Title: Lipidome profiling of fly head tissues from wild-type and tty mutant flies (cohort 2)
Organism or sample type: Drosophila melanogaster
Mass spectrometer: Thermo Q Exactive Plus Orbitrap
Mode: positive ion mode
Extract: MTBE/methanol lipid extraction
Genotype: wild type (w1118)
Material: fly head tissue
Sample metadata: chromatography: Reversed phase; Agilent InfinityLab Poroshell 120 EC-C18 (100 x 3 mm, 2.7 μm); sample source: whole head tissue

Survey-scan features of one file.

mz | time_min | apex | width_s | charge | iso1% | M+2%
715.583 | 15.30 | 9.1e6 | 10 | - | - | -
713.636 | 15.30 | 3.1e6 | 8 | - | - | -
700.635 | 15.30 | 1.7e6 | 10 | - | - | -
723.631 | 15.30 | 1.7e6 | 13 | - | - | -
836.732 | 15.30 | 1.6e6 | 11 | 1 | 58 | -
736.644 | 15.34 | 7.0e7 | 9 | 1 | 49 | -
698.628 | 15.34 | 1.2e7 | 10 | 1 | 49 | -
716.586 | 15.34 | 4.5e6 | 11 | 1 | 27 | 7
814.445 | 15.34 | 1.9e6 | 10 | 1 | 40 | 10
748.643 | 15.34 | 1.4e6 | 10 | - | - | -
739.652 | 15.34 | 1.3e6 | 6 | 1 | 12 | -
738.649 | 15.37 | 8.5e6 | 7 | - | - | -
725.647 | 15.37 | 6.0e6 | 10 | 1 | 25 | -
806.722 | 15.37 | 5.1e6 | 8 | 1 | 58 | -
741.599 | 15.37 | 5.1e6 | 8 | 1 | 51 | -
820.737 | 15.37 | 3.7e6 | 10 | 1 | 67 | -
767.615 | 15.37 | 1.5e6 | 6 | 1 | 60 | -
762.659 | 15.41 | 1.8e7 | 9 | 1 | 53 | -
724.643 | 15.41 | 1.3e7 | 10 | - | - | -
740.676 | 15.41 | 3.0e6 | 3 | 1 | 59 | -
832.738 | 15.41 | 1.2e6 | 8 | 1 | 50 | -
712.644 | 15.44 | 2.9e8 | 10 | - | - | -
714.650 | 15.44 | 3.8e7 | 10 | 1 | 18 | 3
717.599 | 15.44 | 1.2e7 | 10 | 1 | 50 | 14
468.412 | 15.44 | 1.7e6 | 10 | 1 | 17 | -
713.647 | 15.47 | 1.4e8 | 10 | - | - | -
782.722 | 15.47 | 3.7e7 | 10 | 1 | 52 | 15
796.737 | 15.47 | 3.5e7 | 11 | 1 | 54 | 15
750.659 | 15.47 | 6.5e6 | 13 | 1 | 55 | 12
467.409 | 15.47 | 5.2e6 | 11 | - | - | -
788.675 | 15.47 | 3.5e6 | 12 | 1 | 57 | 13
743.614 | 15.50 | 9.6e6 | 13 | 1 | 56 | -
493.424 | 15.50 | 1.6e6 | 12 | 1 | 38 | -
738.659 | 15.53 | 2.6e8 | 11 | 1 | 50 | -
808.737 | 15.53 | 2.4e7 | 12 | 1 | 60 | -
822.753 | 15.53 | 2.2e7 | 12 | 1 | 58 | -
741.667 | 15.53 | 5.8e6 | 10 | 1 | 13 | -
745.621 | 15.53 | 1.4e6 | 11 | 1 | 19 | -
776.675 | 15.55 | 4.0e6 | 12 | - | - | -
764.675 | 15.58 | 1.5e8 | 11 | 1 | 55 | -
726.660 | 15.58 | 1.3e7 | 11 | 1 | 49 | 13
834.753 | 15.58 | 1.2e7 | 11 | 1 | 53 | -
848.768 | 15.58 | 9.8e6 | 11 | 1 | 58 | -
837.520 | 15.58 | 9.0e6 | 13 | 1 | 46 | -
769.630 | 15.58 | 6.4e6 | 10 | - | - | -
767.683 | 15.58 | 3.6e6 | 8 | - | - | -
777.678 | 15.58 | 1.8e6 | 13 | - | - | -
812.654 | 15.60 | 1.4e7 | 10 | - | - | -
836.759 | 15.60 | 1.8e6 | 8 | - | - | -
795.627 | 15.60 | 1.7e6 | 9 | - | - | -
802.690 | 15.60 | 1.3e6 | 9 | - | - | -
817.609 | 15.60 | 1.3e6 | 8 | 1 | 53 | -
770.633 | 15.61 | 3.5e6 | 10 | - | - | -
790.690 | 15.64 | 6.6e7 | 9 | 1 | 54 | -
752.675 | 15.64 | 1.7e7 | 9 | 1 | 55 | 14
813.657 | 15.64 | 8.4e6 | 10 | 1 | 32 | 6
860.769 | 15.64 | 4.2e6 | 8 | 1 | 64 | -
795.646 | 15.64 | 3.5e6 | 8 | 1 | 52 | 15
874.784 | 15.64 | 3.1e6 | 10 | 1 | 66 | -
793.698 | 15.64 | 1.6e6 | 6 | - | - | -
816.706 | 15.66 | 1.2e7 | 9 | 1 | 57 | -
778.690 | 15.66 | 1.2e7 | 12 | 1 | 55 | 15
746.634 | 15.67 | 3.3e6 | 9 | 1 | 27 | -
740.675 | 15.70 | 1.9e8 | 9 | - | - | -
742.681 | 15.70 | 2.5e7 | 9 | 1 | 19 | -
745.630 | 15.70 | 6.5e6 | 9 | - | - | -
812.759 | 15.70 | 4.0e6 | 10 | 1 | 21 | -
495.440 | 15.70 | 3.2e6 | 10 | 1 | 34 | -
766.691 | 15.73 | 2.9e8 | 11 | 1 | 52 | 15
741.678 | 15.73 | 9.2e7 | 10 | - | - | -
810.753 | 15.73 | 2.4e7 | 11 | 1 | 54 | -
824.769 | 15.73 | 2.0e7 | 11 | 1 | 56 | 17
771.646 | 15.73 | 8.6e6 | 12 | 1 | 52 | -
842.722 | 15.73 | 2.1e6 | 11 | 1 | 50 | -
866.555 | 15.73 | 1.7e6 | 16 | - | - | -
769.699 | 15.75 | 8.3e6 | 10 | - | - | -
773.653 | 15.75 | 1.3e6 | 11 | 1 | 27 | -
850.784 | 15.76 | 2.8e7 | 12 | - | - | -
837.772 | 15.76 | 1.8e7 | 12 | - | - | -
865.552 | 15.76 | 3.5e6 | 16 | - | - | -
836.768 | 15.79 | 3.1e7 | 12 | - | - | -
851.787 | 15.79 | 1.5e7 | 12 | - | - | -
804.706 | 15.79 | 5.2e6 | 14 | 1 | 56 | -
770.702 | 15.79 | 1.2e6 | 10 | - | - | -
521.456 | 15.82 | 2.4e6 | 11 | - | - | -
792.706 | 15.85 | 2.2e8 | 12 | 1 | 56 | -
862.784 | 15.85 | 1.9e7 | 12 | 1 | 59 | -
876.800 | 15.85 | 1.5e7 | 12 | 1 | 64 | -
754.691 | 15.85 | 6.6e6 | 12 | 1 | 51 | -
795.714 | 15.85 | 6.6e6 | 11 | 1 | 16 | -
798.665 | 15.85 | 3.7e6 | 12 | - | - | -
818.722 | 15.87 | 1.0e8 | 11 | 1 | 59 | -
797.661 | 15.87 | 7.4e6 | 12 | - | - | -
902.815 | 15.88 | 6.1e6 | 10 | 1 | 60 | -
889.803 | 15.88 | 4.5e6 | 10 | - | - | -
799.667 | 15.88 | 1.2e6 | 11 | - | - | -
780.706 | 15.91 | 2.1e7 | 10 | 1 | 54 | 13
888.800 | 15.91 | 7.1e6 | 10 | - | - | -
824.680 | 15.91 | 2.5e6 | 10 | - | - | -
830.721 | 15.91 | 1.5e6 | 12 | - | - | -
